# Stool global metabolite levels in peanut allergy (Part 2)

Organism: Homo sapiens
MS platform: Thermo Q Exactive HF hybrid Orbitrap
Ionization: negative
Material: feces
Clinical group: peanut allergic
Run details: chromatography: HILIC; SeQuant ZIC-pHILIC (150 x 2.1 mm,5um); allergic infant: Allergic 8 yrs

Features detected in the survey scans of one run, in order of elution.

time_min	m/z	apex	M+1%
2.91	333.207	1.5e5	-
2.91	225.186	1.5e5	-
2.91	545.313	1.4e5	-
2.91	513.289	1.3e5	-
2.91	285.243	1.3e5	-
2.91	292.159	1.2e5	-
2.91	509.384	1.2e5	-
2.91	507.332	1.2e5	-
2.91	506.357	1.2e5	-
2.91	246.128	1.2e5	-
2.91	234.128	1.0e5	-
2.91	569.314	1.0e5	-
2.91	319.228	9.9e4	-
2.91	240.093	9.9e4	-
2.91	345.171	9.9e4	-
2.91	373.205	9.7e4	-
2.91	266.144	9.6e4	-
2.91	383.153	8.8e4	-
2.91	585.310	8.6e4	-
2.91	405.241	8.4e4	-
2.91	302.218	8.3e4	-
2.91	232.175	8.2e4	-
2.91	535.401	8.1e4	-
2.91	307.192	7.9e4	-
2.91	308.216	7.4e4	-
2.91	483.369	7.0e4	-
2.91	401.235	6.2e4	-
2.91	288.623	6.1e4	-
2.91	539.323	6.0e4	-
2.93	539.305	3.1e5	-
2.93	369.174	2.6e5	-
2.93	547.329	2.4e5	40
2.93	309.207	2.2e5	-
2.93	293.176	2.1e5	-
2.93	553.284	1.9e5	-
2.93	208.112	1.8e5	-
2.93	347.199	1.7e5	-
2.93	433.296	1.7e5	-
2.93	435.311	1.6e5	-
2.93	303.109	1.6e5	-
